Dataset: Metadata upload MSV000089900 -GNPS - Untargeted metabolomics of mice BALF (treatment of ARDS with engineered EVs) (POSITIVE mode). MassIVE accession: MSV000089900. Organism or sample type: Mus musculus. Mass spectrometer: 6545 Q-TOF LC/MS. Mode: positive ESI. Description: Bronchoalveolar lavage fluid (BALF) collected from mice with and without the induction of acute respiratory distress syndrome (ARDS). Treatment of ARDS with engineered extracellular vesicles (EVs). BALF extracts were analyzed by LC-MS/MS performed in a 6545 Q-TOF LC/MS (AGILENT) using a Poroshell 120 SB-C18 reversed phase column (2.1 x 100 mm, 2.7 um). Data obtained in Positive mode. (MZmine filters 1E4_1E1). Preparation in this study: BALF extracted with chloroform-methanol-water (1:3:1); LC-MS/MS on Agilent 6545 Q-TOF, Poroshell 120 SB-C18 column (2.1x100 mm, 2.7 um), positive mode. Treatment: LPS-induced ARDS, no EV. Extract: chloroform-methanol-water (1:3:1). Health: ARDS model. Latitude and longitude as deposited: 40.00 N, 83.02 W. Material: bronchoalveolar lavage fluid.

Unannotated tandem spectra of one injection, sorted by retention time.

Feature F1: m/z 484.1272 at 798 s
strong (>30%): 484.1292
medium (5-30%): 316.8484 480.2889
weak (<5%): 73.0638 117.1191 119.0522 331.1936 452.1521 466.7685 478.2788 480.6936

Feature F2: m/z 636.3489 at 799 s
strong (>30%): 409.1611 636.3468
weak (<5%): 545.5228 632.8983 633.0098 634.1631 634.7445

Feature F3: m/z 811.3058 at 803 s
strong (>30%): 425.1346 811.3139
medium (5-30%): 780.6485 793.5684 802.2545 803.2246 805.2027 806.0723 806.6716 808.1328 808.3382 809.2669 809.4103 809.7827

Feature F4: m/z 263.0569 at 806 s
strong (>30%): 84.9611 97.0426 105.0658 123.1016 156.8901 170.9529 198.9349 199.1132 215.2192 216.9411 244.9710 263.0530
medium (5-30%): 155.0169 242.9035

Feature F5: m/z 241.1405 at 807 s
strong (>30%): 107.0450 162.9714 208.8803 208.9098 223.1527 241.1377
medium (5-30%): 121.0643 125.0603 132.8997 160.9159 181.0540 207.0327 209.1127
weak (<5%): 208.9459

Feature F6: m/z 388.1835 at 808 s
strong (>30%): 388.1815
medium (5-30%): 105.0699 374.1597
weak (<5%): 105.1182 106.0723 269.2894 299.1941 337.0020 356.2679 356.7651 357.1084 370.1622 370.8847

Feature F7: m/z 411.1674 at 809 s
strong (>30%): 411.1672
medium (5-30%): 372.7819 399.4395
weak (<5%): 347.0275 358.0938 379.0824 393.2206 399.4781

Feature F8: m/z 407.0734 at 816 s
strong (>30%): 57.0678 67.0144 89.0616 109.0648 130.0093 139.0057 147.1050 217.1296 234.9792 347.1865 347.2173 357.1845 375.2122 389.2853

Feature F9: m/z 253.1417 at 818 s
strong (>30%): 84.9588 98.9743 101.0544 107.0852 140.1423 146.9309 169.0778 187.9224 193.0878 212.8370
medium (5-30%): 161.0953 169.0910 188.9080 217.0749

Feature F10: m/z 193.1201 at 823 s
strong (>30%): 193.1208
medium (5-30%): 84.9626 91.0385 160.9877 166.0855 174.9721
weak (<5%): 55.0151 91.0812 107.0840 161.0105 175.0226

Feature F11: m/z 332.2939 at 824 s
strong (>30%): 282.2599 332.2963
medium (5-30%): 83.0876 88.0747 91.0522 256.2622 274.2724 299.8906
weak (<5%): 57.0707 193.0473 208.9471 291.9223 296.2426 314.2824

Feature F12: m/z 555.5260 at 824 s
strong (>30%): 282.2594 555.5261
medium (5-30%): 89.0580 256.2626 283.2627
weak (<5%): 100.1171 166.0894 257.2646

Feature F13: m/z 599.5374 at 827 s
strong (>30%): 282.2597
medium (5-30%): 89.0590 123.0852 133.0833 155.0674 166.0936 283.2610 300.2680 326.2835 581.5190
weak (<5%): 90.0628 134.0871 179.1230 232.1299

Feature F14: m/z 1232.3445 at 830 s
strong (>30%): 615.1631 1232.3417
medium (5-30%): 616.1694
weak (<5%): 377.7218 499.1523 570.1680 571.1696 572.1860 590.3399 598.1510 617.1802 618.1828 762.0333 1214.3361

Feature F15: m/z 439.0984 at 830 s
strong (>30%): 133.0827 207.0642 237.0730 363.1565 393.1320
medium (5-30%): 71.9649 121.0322 179.1738 356.7904 356.8932 379.0473 416.2080 437.2333
weak (<5%): 133.1460

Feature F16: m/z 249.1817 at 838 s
strong (>30%): 127.0036 172.9180 184.9562 193.1160 243.0797 249.1839
medium (5-30%): 84.9600 147.1170 155.0735 172.9307 185.0648 199.1228 216.9349

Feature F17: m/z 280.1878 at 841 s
strong (>30%): 190.9366 280.1908
medium (5-30%): 85.0652 98.9901 124.0844 149.0233 152.1449 167.0848 203.0300 217.0476 234.9658 250.9019 252.2008
weak (<5%): 167.1046

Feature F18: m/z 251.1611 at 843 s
strong (>30%): 69.0701 84.9594 88.9769 119.0815 135.1183 140.9856 159.0070 194.8634 205.0517 214.9398 251.1611
medium (5-30%): 105.0662 111.0812 145.0989

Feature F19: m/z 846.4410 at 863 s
strong (>30%): 119.0857 415.2103
medium (5-30%): 135.0791 281.1381
weak (<5%): 69.0328 91.0389 107.0847 295.1141 416.2116

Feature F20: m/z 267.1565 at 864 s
strong (>30%): 98.9838 180.0386 196.9757 216.9410 267.1551
medium (5-30%): 172.9373 176.9662 187.9539 196.0626 249.1315
weak (<5%): 197.0370

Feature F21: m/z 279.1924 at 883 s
strong (>30%): 179.0854 279.1929
medium (5-30%): 56.9654 88.9524 145.0132 149.0229 152.9770 179.1507 195.0764 197.1498 202.1390 206.9645 214.9132 223.0725

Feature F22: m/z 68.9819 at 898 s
strong (>30%): 68.9501 69.0702

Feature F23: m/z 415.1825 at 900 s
strong (>30%): 351.1292 370.3858
medium (5-30%): 58.0725 88.9781 119.0849 145.0454 180.1391 210.1171 295.1927 333.9558 347.2172 352.1361 357.1465 369.3841

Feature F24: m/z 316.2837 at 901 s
strong (>30%): 69.0676 80.9459 95.0846 97.0985 109.0991 115.0643 123.1135 151.0716 155.1043 212.9214 249.1829 270.1867 284.9248 298.8731

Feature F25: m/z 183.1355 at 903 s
strong (>30%): 68.9794 71.0480 77.0380 83.0844 90.9783 103.0135 107.0850 123.0803 135.0460
medium (5-30%): 136.9301 169.0929
weak (<5%): 151.1348

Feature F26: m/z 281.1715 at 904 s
strong (>30%): 64.9769 83.0845 95.0835 97.0989 107.0853 128.9807 231.1276 233.1401 249.1765 281.1705
medium (5-30%): 89.0379 109.1004 168.9636 238.1276

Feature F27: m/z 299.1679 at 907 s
strong (>30%): 183.0908 211.0859
medium (5-30%): 92.0487 210.0757 253.1321 283.0584
weak (<5%): 184.0723 270.1371 271.1405 282.2853

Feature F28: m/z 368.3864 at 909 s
strong (>30%): 368.3885
medium (5-30%): 319.0322
weak (<5%): 235.0381 257.1539 320.0247 335.2144 336.1699 336.9211 337.1742 351.2499 352.0179 352.2374 359.8871 364.9817

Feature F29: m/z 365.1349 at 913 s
strong (>30%): 365.1338
medium (5-30%): 151.0951
weak (<5%): 152.0967 170.1718 302.9585 305.2032 308.9193 332.9505 333.0354 333.2043 347.3149

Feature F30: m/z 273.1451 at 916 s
strong (>30%): 100.0739 109.1003 112.1218 131.0096 151.0769 159.1154 191.1078 208.8247 212.9149 226.9683 241.0302 244.9947 254.8978 255.9362

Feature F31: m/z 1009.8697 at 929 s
strong (>30%): 369.3831 1009.8682

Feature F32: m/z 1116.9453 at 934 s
strong (>30%): 663.4777 664.4809
medium (5-30%): 453.4767 454.4761 475.4585 665.4833
weak (<5%): 188.1034 497.3798

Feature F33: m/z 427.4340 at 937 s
strong (>30%): 427.4341
medium (5-30%): 339.3405 395.4094
weak (<5%): 59.0275 85.0436 216.1985 279.8337 340.3427 358.1726 368.2012 394.0104 396.0264 396.1826 411.4216

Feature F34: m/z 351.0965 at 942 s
strong (>30%): 57.0688 104.1087 213.1540 254.1142 274.9546 305.2459 319.2196
medium (5-30%): 184.0655 220.1263 235.1617 293.2294 305.7602 333.2038 333.2237

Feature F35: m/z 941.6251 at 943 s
strong (>30%): 663.4761 941.6259
medium (5-30%): 821.8757 895.8214 924.8676
weak (<5%): 665.4865 895.8759

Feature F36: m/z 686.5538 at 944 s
strong (>30%): 110.1004 119.0834 234.0974 299.1743 317.6988 357.1957 374.2457 375.3228 507.2043 586.8887
medium (5-30%): 55.0332 353.1852 357.2134 618.2316

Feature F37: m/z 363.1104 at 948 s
strong (>30%): 217.0535 261.0422
medium (5-30%): 55.0519 84.9582 113.0277 199.1408 204.9768 233.1915 239.1641 251.0425 345.1834
weak (<5%): 98.0691 160.9880 195.1198

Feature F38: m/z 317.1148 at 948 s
strong (>30%): 202.1181 215.1423 220.1199 258.0633 261.0955 271.2032 282.1823
medium (5-30%): 95.0859 175.1449 252.8957 266.9146 271.1607 299.1389

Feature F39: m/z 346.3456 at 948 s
strong (>30%): 216.9968 346.3441
medium (5-30%): 58.0646 91.0553 235.0072 254.2823 291.0704
weak (<5%): 80.9468 87.9902 92.0560 218.9633 301.1344 313.9665 328.2196

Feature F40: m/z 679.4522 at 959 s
strong (>30%): 58.0406 75.0457 89.0567 195.1305 280.1657 561.3402 624.7791 679.4586
medium (5-30%): 58.0616 71.0483 86.0959 184.0698 284.1837 497.3815

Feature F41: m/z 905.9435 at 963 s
strong (>30%): 905.9418
medium (5-30%): 453.4763 902.5441
weak (<5%): 164.0643 200.9686 266.1674 453.8286 481.2722 481.5037 623.3314 663.4689 823.2368 873.5375 901.0751

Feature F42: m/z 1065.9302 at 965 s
strong (>30%): 425.4427 1065.9286
weak (<5%): 426.4565 1049.0471

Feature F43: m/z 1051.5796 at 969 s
strong (>30%): 475.4562 599.1132
medium (5-30%): 476.4624 600.1144 997.9914
weak (<5%): 425.4408

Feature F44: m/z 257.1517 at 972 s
strong (>30%): 57.0328 127.0352 220.9614 225.1142 257.1494
medium (5-30%): 169.1543 206.9231 211.0962 238.9434

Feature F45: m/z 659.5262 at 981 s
strong (>30%): 57.0693 498.3837
medium (5-30%): 99.1145 100.1206 497.3794
weak (<5%): 58.0724 127.1096 372.2759 499.3871

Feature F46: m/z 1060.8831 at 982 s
strong (>30%): 663.4788 664.4802
medium (5-30%): 227.1978 397.4125 398.4171 608.4147 665.4893
weak (<5%): 419.3972 1060.8804

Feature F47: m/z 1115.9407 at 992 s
strong (>30%): 1115.9403
medium (5-30%): 663.4770
weak (<5%): 444.3446 453.4683 664.4772 668.4281 690.9633 1113.5466

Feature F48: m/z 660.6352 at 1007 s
strong (>30%): 57.0697 447.4265
medium (5-30%): 448.4308 497.3804 498.3909 499.3864
weak (<5%): 173.0776 372.2808

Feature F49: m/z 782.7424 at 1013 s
strong (>30%): 358.3068 447.4264
medium (5-30%): 57.0674 72.0802 184.0721 268.1525 359.0242 448.4389 470.3255 708.2456 728.3867
weak (<5%): 89.0595 185.0712 371.1790

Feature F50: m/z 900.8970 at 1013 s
strong (>30%): 447.4269 448.4298 475.4567 476.4610
medium (5-30%): 425.4442
weak (<5%): 266.2808 477.4654

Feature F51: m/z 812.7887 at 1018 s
strong (>30%): 475.4577
medium (5-30%): 360.3208 476.4657
weak (<5%): 338.3381

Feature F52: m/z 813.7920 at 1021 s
strong (>30%): 475.4571 476.4615
medium (5-30%): 341.2226 360.3240 361.3238 475.3897 477.4668 703.8574
weak (<5%): 184.0710 195.1357 461.1707 634.2331 694.3758 754.4445

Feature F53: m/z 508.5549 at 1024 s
strong (>30%): 508.5547
weak (<5%): 57.0680 71.0861 86.0973 127.1111 133.0833 295.1925 343.2470 367.3130 367.3405 372.1608 398.7686 458.1707 476.3828

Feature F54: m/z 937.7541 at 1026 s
strong (>30%): 133.1003 453.4753
medium (5-30%): 171.1012 189.1109 454.4803
weak (<5%): 149.0948 186.2188 485.2916 513.4750

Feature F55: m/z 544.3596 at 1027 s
strong (>30%): 60.0801 184.0729
medium (5-30%): 133.1012 149.0952
weak (<5%): 57.0684 185.0728 189.1120 217.1526 272.9392 528.6652

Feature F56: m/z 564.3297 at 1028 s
strong (>30%): 80.0489
medium (5-30%): 133.1010
weak (<5%): 53.0360 55.0182 89.0563 107.0485 149.0938 167.0860 171.1035 443.6729

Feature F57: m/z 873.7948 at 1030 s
strong (>30%): 447.4268 448.4306 449.3584
medium (5-30%): 449.4336 450.3617

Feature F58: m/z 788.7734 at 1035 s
strong (>30%): 363.3340 364.3379 447.4264 448.4298 449.3597
medium (5-30%): 131.0816 184.0730 365.3362
weak (<5%): 83.0816 86.0947 449.4289 534.2401 646.3553 765.4055

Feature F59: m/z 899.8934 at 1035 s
strong (>30%): 447.4266 475.4570
medium (5-30%): 425.4424 449.3531 473.4412 474.4451 476.4617 640.3785
weak (<5%): 87.0450 123.1154 133.0844 446.4161 453.4733 881.6635

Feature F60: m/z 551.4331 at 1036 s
strong (>30%): 551.4330
medium (5-30%): 295.1888
weak (<5%): 186.0725 407.7425 415.2299 437.2189 461.3688 535.1368 548.6355
